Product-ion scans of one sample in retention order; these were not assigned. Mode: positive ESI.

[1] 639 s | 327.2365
95.088:6 103.953:6 109.114:6 111.121:5 124.086:6 145.015:6 148.118:5 167.035:5 169.060:8 185.056:6 186.221:6 187.114:6 195.132:6 197.011:6 215.108:5 227.140:5 282.198:7 283.307:5 290.103:6 321.227:5 325.218:6 327.236:100

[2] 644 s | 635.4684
107.088:10 133.105:8 149.136:10 281.251:9 299.264:15 315.192:9 321.246:94 322.249:31 323.296:15 327.238:13 329.243:9 335.198:10 335.263:12 337.213:39 338.221:13 339.205:9 355.222:100 356.231:25 357.234:9 373.233:53 374.236:9 635.469:30

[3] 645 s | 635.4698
123.117:7 135.118:7 141.131:8 245.226:7 253.264:11 281.255:6 299.263:9 321.246:70 322.249:12 327.235:14 335.131:16 335.224:7 335.259:8 337.212:47 337.275:8 338.214:7 355.221:100 355.281:7 356.226:15 373.230:40 374.234:6 635.467:25

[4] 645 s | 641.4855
125.138:6 133.104:6 135.117:5 151.109:7 161.138:4 165.132:6 176.151:5 217.195:5 245.230:5 253.261:5 263.239:7 281.253:7 299.263:27 321.246:12 323.302:8 341.211:6 343.230:100 344.231:15 345.213:5 349.276:10 350.289:6 355.232:5

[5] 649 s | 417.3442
97.069:14 105.068:11 121.067:8 135.081:16 137.063:48 138.062:8 161.137:13 165.094:100 166.137:9 170.981:8 175.077:12 177.095:19 189.101:9 191.114:10 201.169:9 203.109:23 205.133:9 207.110:12 214.127:8 277.215:8 339.207:11 373.227:9

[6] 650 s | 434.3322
123.082:10 137.062:30 151.078:100 152.081:23 153.083:12 161.137:9 165.094:30 175.075:15 177.091:13 178.095:13 203.110:8 205.123:7 217.124:14 221.121:15 231.135:8 261.107:9 267.092:8 272.092:11 321.243:29 322.253:9 400.291:10 434.331:41

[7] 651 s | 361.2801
98.015:5 98.976:15 105.036:5 141.131:7 149.137:5 159.116:5 160.118:5 165.068:5 168.985:5 177.124:6 178.119:5 183.779:5 187.155:5 189.128:8 198.130:13 199.075:7 219.141:5 263.182:5 318.238:4 319.125:5 335.230:5 361.279:100

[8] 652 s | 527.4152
98.978:9 109.106:6 135.122:7 163.149:5 177.123:9 189.126:75 190.130:10 198.089:5 198.131:100 199.136:6 207.134:13 241.158:6 335.237:8 350.789:5 358.271:86 358.775:36 359.272:13 360.765:6 377.244:18 378.250:8 379.284:4 525.372:4

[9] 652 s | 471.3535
117.070:2 121.109:2 123.083:2 145.104:3 165.094:2 168.103:2 175.120:2 177.165:2 189.176:3 191.066:2 205.125:2 265.085:2 278.139:2 321.284:9 358.842:2 407.899:2 433.385:2 453.341:2 468.311:4 469.152:2 469.327:3 471.354:100

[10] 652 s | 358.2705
91.057:20 95.089:28 98.978:56 105.072:23 107.088:23 109.105:18 119.087:19 141.130:14 145.101:14 147.115:17 150.109:16 159.116:19 163.153:15 168.119:47 173.137:15 177.125:33 177.170:15 189.125:40 198.131:100 285.260:16 321.286:43 322.290:14

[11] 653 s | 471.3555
107.089:2 145.104:1 146.073:1 147.120:1 173.057:4 175.155:1 178.095:1 189.096:1 197.815:1 214.124:2 221.171:1 231.127:1 233.157:2 264.219:1 319.264:1 321.284:10 322.287:2 324.242:1 344.194:1 426.166:1 469.343:2 471.355:100

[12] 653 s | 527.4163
98.978:17 133.089:6 177.125:12 189.124:31 190.133:6 198.131:100 207.139:17 208.131:5 210.146:6 259.144:7 303.173:6 313.142:6 321.246:6 335.231:6 357.260:5 358.270:55 358.774:34 359.277:19 377.247:25 378.240:6 379.248:6 525.368:8

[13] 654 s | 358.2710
98.978:71 105.071:16 107.086:35 109.103:29 113.061:41 116.989:17 119.092:19 121.104:22 133.101:16 135.122:29 145.103:27 161.135:22 175.152:18 177.121:23 179.181:17 186.133:25 189.125:86 190.133:19 198.130:100 203.183:17 245.228:20 321.285:38

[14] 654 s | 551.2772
408.238:2 421.213:2 423.266:5 435.233:2 436.235:2 449.242:3 450.253:3 451.260:9 452.260:3 463.217:2 464.228:2 494.234:2 495.285:12 496.290:8 508.257:5 522.280:2 523.281:38 524.284:15 525.289:2 536.250:5 537.254:3 551.278:100

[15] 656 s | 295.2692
95.051:38 95.073:3 95.084:4 96.057:7 105.067:4 113.062:100 114.066:12 117.078:3 121.067:3 123.117:4 125.089:3 127.081:3 133.107:7 151.111:3 163.158:4 177.093:3 191.115:5 205.159:3 234.259:3 237.189:4 258.096:3 295.267:6

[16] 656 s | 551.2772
165.092:4 229.134:3 408.239:3 423.260:6 435.230:6 436.245:6 450.262:3 451.260:9 463.226:4 494.241:4 495.280:14 496.291:5 508.257:5 509.276:4 522.270:6 523.281:41 524.283:17 533.365:4 536.252:8 537.256:4 549.387:4 551.276:100

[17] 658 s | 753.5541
151.076:5 165.092:14 328.156:5 329.167:4 377.244:10 378.245:6 403.288:4 415.214:4 415.294:4 425.356:6 455.319:5 457.337:5 586.301:4 590.435:5 592.447:100 593.451:48 594.449:15 610.454:29 611.460:20 717.534:10 718.541:11 734.537:4

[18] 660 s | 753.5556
151.078:10 165.094:8 180.108:8 198.136:7 361.286:8 377.244:13 378.246:8 425.351:14 428.352:9 457.332:11 590.429:8 592.445:100 592.531:10 593.453:49 594.455:17 595.450:7 608.436:10 610.457:41 611.458:25 717.535:18 718.529:12 719.551:9

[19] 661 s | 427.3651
101.047:10 109.103:14 135.120:12 149.098:16 149.121:12 151.079:100 157.134:11 165.095:39 166.098:10 175.155:12 176.034:10 191.113:30 198.033:11 201.168:16 208.059:10 215.189:15 217.123:14 233.187:10 324.325:15 382.268:11 393.227:10 425.215:14

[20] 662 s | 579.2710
267.141:3 291.201:3 325.212:3 327.232:2 434.232:4 448.227:3 462.249:3 490.283:2 506.243:4 507.281:5 517.272:4 520.270:3 535.281:100 535.378:2 536.282:34 537.296:20 538.296:9 539.300:2 548.242:2 576.434:3 577.407:5 579.269:6

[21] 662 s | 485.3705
97.106:11 109.105:17 147.115:9 153.059:9 159.121:9 189.160:13 218.004:10 271.207:9 290.160:9 293.199:11 304.244:9 321.283:31 322.291:11 337.265:12 362.160:9 378.267:9 416.747:10 482.334:9 482.370:16 483.262:9 483.363:30 485.369:100

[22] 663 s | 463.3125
105.073:3 109.100:7 111.117:5 122.082:4 131.091:3 137.100:7 147.118:7 149.098:22 150.104:4 151.078:7 164.090:3 165.094:100 165.158:5 166.098:6 168.114:3 189.090:7 201.119:4 205.126:7 403.295:3 404.293:4 444.359:5 463.313:11

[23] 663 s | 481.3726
51.907:11 109.103:13 117.083:11 140.072:15 147.121:13 163.832:11 165.092:21 166.098:25 177.096:12 180.111:12 193.108:11 198.117:14 199.058:16 242.957:11 269.207:11 283.172:14 290.926:11 321.283:17 337.281:14 479.309:16 479.355:13 481.377:100

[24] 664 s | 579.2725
447.227:4 462.253:3 464.259:3 473.251:2 489.273:3 490.281:2 491.292:3 506.242:6 507.289:3 508.253:2 517.272:6 519.283:3 523.283:2 535.281:100 536.284:47 536.386:2 537.297:85 537.422:3 538.300:28 539.304:3 577.417:2 579.272:4

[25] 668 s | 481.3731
111.079:10 111.131:9 118.009:9 135.119:12 151.059:9 151.077:9 162.144:9 163.155:9 165.095:26 177.126:10 205.124:9 209.133:10 275.044:9 319.262:18 329.250:12 358.202:9 397.319:9 405.358:9 451.358:12 461.444:11 479.323:26 481.376:100

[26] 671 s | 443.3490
121.103:23 122.106:14 123.114:17 125.093:21 141.128:21 149.098:22 161.139:21 165.094:100 166.099:21 171.120:13 173.139:18 176.116:13 179.114:13 187.155:27 191.118:14 196.094:14 203.109:33 203.213:14 205.126:20 210.163:14 284.144:15 425.345:21

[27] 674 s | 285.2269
109.102:17 112.078:12 121.101:18 133.101:13 135.118:12 147.119:15 161.140:19 169.026:12 172.089:13 187.153:12 191.145:18 201.058:15 201.095:12 209.111:19 215.109:14 215.188:20 216.118:24 224.132:32 233.904:11 243.175:19 253.135:18 285.226:100

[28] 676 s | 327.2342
105.074:10 121.108:11 126.136:10 137.061:10 141.142:9 147.011:9 153.073:18 156.986:9 161.140:10 165.137:13 191.192:9 207.022:11 207.125:9 217.138:13 225.131:9 229.050:9 267.052:9 285.173:10 285.271:9 321.191:9 325.216:15 327.235:100

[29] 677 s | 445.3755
109.103:1 122.075:1 136.079:2 137.098:7 138.100:1 149.099:4 165.094:100 166.097:12 167.103:1 177.094:6 189.093:4 189.131:2 190.099:2 191.109:3 193.089:2 203.110:13 204.114:3 205.124:2 217.126:3 221.124:1 231.143:1 427.363:2

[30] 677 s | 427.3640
119.091:12 121.101:16 123.119:11 149.098:34 149.137:13 150.024:12 151.077:57 161.136:11 165.094:100 166.096:32 177.093:17 189.091:17 191.113:17 203.108:43 203.182:15 204.113:14 205.123:14 220.987:13 263.268:12 264.046:11 285.818:15 315.216:11

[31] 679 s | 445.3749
122.073:3 123.085:2 131.088:2 137.098:8 149.098:7 151.077:2 162.098:2 165.093:100 166.098:11 175.113:2 177.093:4 178.098:3 180.110:2 189.093:10 190.099:2 191.112:4 203.109:12 204.112:2 205.125:2 217.122:6 221.123:3 427.366:2

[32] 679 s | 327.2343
64.022:12 93.077:12 105.073:14 109.101:11 111.118:11 128.002:13 136.080:13 139.078:11 168.034:11 182.119:11 191.002:11 197.085:11 201.164:11 215.887:22 257.093:12 269.203:14 283.223:17 290.224:11 297.118:11 308.248:18 325.207:23 327.233:100

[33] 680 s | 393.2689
94.074:11 95.088:18 99.052:12 109.114:11 115.056:12 124.090:12 136.120:12 137.063:14 155.074:23 156.079:11 158.998:13 159.123:12 173.017:11 179.144:12 185.090:11 195.034:19 301.213:12 325.204:12 329.123:12 333.250:12 355.187:12 393.268:100

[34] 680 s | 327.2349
91.055:11 107.090:22 128.066:14 129.075:11 133.099:15 135.122:12 136.120:11 139.004:12 149.025:11 149.105:17 149.132:13 151.044:11 156.081:12 167.019:12 179.927:12 226.018:12 282.291:12 286.191:11 294.227:12 296.174:13 325.210:14 327.236:100

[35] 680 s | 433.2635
95.086:15 110.105:13 133.107:14 135.085:13 137.135:12 147.129:12 151.077:96 152.082:35 171.998:13 181.096:19 190.162:13 193.207:12 206.125:13 249.224:15 273.105:13 335.155:12 353.679:13 371.820:13 373.237:36 374.250:32 374.381:18 433.262:100

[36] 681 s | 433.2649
108.054:16 123.039:12 133.928:12 151.079:100 152.082:54 152.113:13 161.135:16 169.021:15 177.094:14 178.052:14 191.109:27 201.128:41 202.129:16 204.076:12 217.124:12 260.073:12 277.085:12 373.246:64 374.244:15 383.276:12 415.329:14 433.266:71

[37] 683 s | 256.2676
97.065:10 103.099:10 112.047:10 116.110:13 122.059:12 130.143:13 149.035:10 150.056:13 155.003:11 156.069:9 165.090:19 175.099:9 183.097:11 198.033:9 201.099:10 207.117:9 209.944:9 210.120:12 210.218:10 248.873:11 254.154:11 256.266:100

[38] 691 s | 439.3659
107.089:26 109.105:18 119.088:26 121.104:21 123.119:13 133.105:17 135.119:24 137.135:14 147.121:21 149.135:43 161.136:28 163.151:17 175.151:14 187.152:15 189.168:61 191.182:54 192.188:17 201.166:33 203.182:100 204.187:14 205.197:29 439.360:14

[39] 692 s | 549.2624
294.933:4 354.671:4 355.218:6 421.245:8 428.243:4 433.209:12 449.240:5 450.235:5 461.215:6 475.229:5 493.264:10 514.298:5 515.282:5 517.271:7 521.262:47 521.345:5 522.266:11 523.277:6 533.236:4 546.497:5 547.404:4 549.260:100

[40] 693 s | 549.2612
367.235:7 407.245:8 418.721:6 421.245:12 423.255:10 433.210:9 446.967:7 461.206:15 469.380:8 475.151:7 477.230:10 478.244:10 493.273:10 494.271:7 505.263:6 521.262:41 522.267:11 523.274:10 524.278:11 547.364:10 547.512:6 549.259:100

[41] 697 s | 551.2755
423.261:7 424.266:2 435.224:3 436.226:2 449.234:2 451.259:2 463.217:5 464.226:2 477.240:2 478.243:2 494.242:4 495.286:6 496.288:3 497.284:2 505.262:2 522.251:1 523.280:36 524.280:12 525.281:4 533.264:2 549.256:2 551.276:100

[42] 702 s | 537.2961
407.228:3 408.246:2 422.252:6 435.263:2 436.266:3 437.278:13 438.281:3 449.240:4 450.243:2 463.250:2 464.266:2 465.308:2 493.230:3 495.271:2 508.254:6 509.300:43 510.303:17 511.301:2 521.266:5 522.271:8 523.271:3 537.295:100

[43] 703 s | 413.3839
59.935:6 60.975:7 66.076:6 97.064:6 119.067:7 124.933:6 133.163:7 149.099:100 149.136:6 150.102:22 174.108:8 175.114:19 189.130:60 190.130:18 199.150:6 203.141:13 230.034:7 231.145:6 253.128:7 274.009:6 298.288:7 313.233:7

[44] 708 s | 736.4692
162.025:13 165.094:49 166.090:7 179.051:57 180.053:11 233.064:23 235.065:5 245.058:8 249.758:5 290.085:9 291.076:7 308.095:100 308.158:7 309.099:21 310.096:8 355.204:4 371.199:5 377.266:6 405.307:8 406.308:5 564.587:5 591.037:5

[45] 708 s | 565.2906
127.036:5 135.115:5 167.142:5 176.089:6 190.132:6 191.030:6 213.130:5 224.011:7 265.123:8 280.280:5 305.141:5 307.266:5 466.227:7 473.180:8 496.782:6 507.253:10 527.699:6 533.250:13 534.268:7 538.290:6 544.132:7 565.289:100

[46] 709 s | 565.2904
104.106:6 145.099:5 147.115:7 173.137:5 217.174:8 240.099:8 299.144:6 300.013:6 325.113:6 384.287:6 387.207:10 406.314:6 414.310:6 424.221:8 438.725:6 507.239:8 507.283:8 508.244:6 533.255:9 544.142:6 563.256:6 565.290:100

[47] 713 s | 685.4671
124.079:13 173.131:14 174.059:14 201.127:17 266.288:25 321.258:11 333.239:15 338.291:100 339.296:29 340.293:14 378.352:11 403.285:12 404.293:11 432.303:11 439.341:29 441.350:12 449.325:29 450.333:14 467.342:15 468.335:11 548.401:29 682.420:12

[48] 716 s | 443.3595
105.069:11 115.058:8 122.108:6 136.079:6 145.890:6 149.055:7 149.097:100 150.101:19 159.096:7 165.093:21 175.151:6 188.075:16 191.143:8 191.178:7 202.033:7 231.012:6 251.086:6 258.954:6 287.248:6 340.239:7 359.350:6 404.077:6

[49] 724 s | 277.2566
65.044:10 91.054:12 95.088:11 109.101:12 115.965:10 126.965:10 140.995:9 149.026:100 150.026:12 153.071:10 159.133:10 163.079:10 175.975:10 178.984:10 179.993:11 189.027:12 195.081:11 201.176:11 203.182:11 216.100:10 257.233:10 260.136:11

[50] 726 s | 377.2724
95.054:10 113.063:19 121.103:10 122.035:8 149.127:9 157.106:8 171.006:9 172.011:9 177.111:10 179.007:9 181.165:9 185.015:9 195.078:10 209.998:9 213.047:8 213.164:15 271.049:12 310.809:8 323.199:11 336.841:8 358.288:8 377.272:100

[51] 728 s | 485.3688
100.951:2 139.074:2 141.123:2 151.076:2 152.071:2 165.088:5 181.163:2 201.088:2 209.086:2 234.055:2 243.261:2 251.987:2 256.953:2 273.112:2 305.186:2 350.207:2 377.189:2 382.116:2 465.360:2 471.867:2 483.353:15 485.368:100

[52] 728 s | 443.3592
105.071:2 121.102:3 126.977:2 137.097:2 149.099:100 150.103:15 159.118:2 163.115:3 163.152:2 165.092:26 166.103:3 175.116:2 177.092:4 179.109:2 187.114:3 189.094:2 191.108:2 204.114:2 205.125:4 219.139:3 231.143:3 289.259:2

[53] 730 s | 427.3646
107.088:7 133.102:6 135.082:5 135.118:6 137.098:11 149.097:9 149.135:5 161.099:8 163.115:11 163.150:5 165.094:100 166.096:5 177.093:16 177.125:6 178.094:6 189.132:5 191.109:16 192.114:5 203.111:13 205.124:19 217.128:6 231.142:5

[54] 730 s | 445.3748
95.093:6 97.103:6 109.105:5 137.100:7 149.098:82 150.100:13 163.112:7 165.093:100 166.097:25 172.104:7 177.092:18 179.105:7 187.114:7 189.093:8 191.106:11 203.107:10 205.125:21 206.131:5 217.125:5 219.146:6 231.139:6 427.361:7

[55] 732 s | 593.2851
75.071:5 87.044:4 95.089:4 122.101:5 141.071:5 165.052:4 293.215:4 299.115:5 299.151:5 303.068:4 309.217:6 314.218:5 326.107:6 337.264:6 344.173:4 489.263:6 491.283:6 533.267:14 533.330:5 534.270:12 591.437:5 593.285:100

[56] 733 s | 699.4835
102.066:10 191.151:10 215.149:14 233.153:11 266.285:11 290.156:10 338.293:100 339.298:43 412.814:12 422.317:10 439.345:19 440.333:14 449.328:34 450.328:11 451.330:18 467.340:22 514.995:9 535.399:11 562.415:24 611.526:10 659.292:12 699.475:18

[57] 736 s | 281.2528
73.900:8 77.940:9 93.071:13 95.084:11 105.070:13 116.968:8 119.087:18 121.108:8 124.084:8 126.962:8 134.099:100 149.027:28 150.031:8 155.092:8 161.134:8 171.115:21 192.092:11 193.159:8 210.130:18 211.138:13 252.183:8 263.239:10

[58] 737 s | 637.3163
141.069:3 147.118:15 151.018:3 163.015:3 189.165:3 239.050:8 327.235:13 328.232:3 335.259:11 336.268:5 337.029:41 338.032:6 393.092:46 394.098:6 469.126:10 470.127:3 525.189:48 526.190:11 581.253:100 582.257:34 583.255:6 637.314:31

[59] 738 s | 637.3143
147.118:9 161.138:5 239.049:13 260.992:5 295.111:5 327.232:24 328.237:5 335.258:18 336.261:7 337.027:35 393.093:40 394.098:7 469.121:8 470.130:3 525.187:31 526.193:13 527.200:7 581.251:100 581.349:3 582.256:24 583.258:5 637.315:26

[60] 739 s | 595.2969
137.132:4 180.103:5 282.216:5 335.262:7 344.175:4 461.238:5 462.255:4 463.250:5 470.275:4 475.270:3 492.259:3 505.229:5 506.230:4 507.244:4 533.256:17 534.272:10 535.272:20 536.278:8 566.258:6 593.283:74 593.375:4 595.296:100

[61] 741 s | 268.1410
182.089:16 187.080:16 188.083:27 190.100:15 194.087:21 195.093:28 202.100:76 203.108:21 204.117:14 209.108:70 210.111:40 211.120:17 214.101:16 216.101:21 217.123:41 223.108:29 224.115:40 230.115:17 231.139:17 238.128:100 239.139:17 245.142:13

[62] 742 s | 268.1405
167.061:18 188.081:26 195.092:44 197.107:25 201.091:18 202.102:100 203.106:53 204.116:25 207.094:19 209.106:24 210.120:65 211.120:21 216.098:32 217.101:19 217.124:36 218.130:33 223.106:26 224.105:47 224.135:36 233.136:25 238.129:72 239.133:20

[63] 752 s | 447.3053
93.072:14 94.043:11 105.068:13 110.106:12 129.070:11 146.993:11 147.080:14 150.096:16 151.073:26 161.127:11 165.089:37 166.966:14 167.092:12 184.886:12 203.108:12 307.231:12 324.304:14 370.907:11 387.286:33 388.285:13 445.356:13 447.304:100

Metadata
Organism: Homo sapiens
Mass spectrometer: maXis
Study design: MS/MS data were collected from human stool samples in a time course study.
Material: stool
Method: maXis instrument, MS/MS
Dataset: Human Stool Study from Human Stool
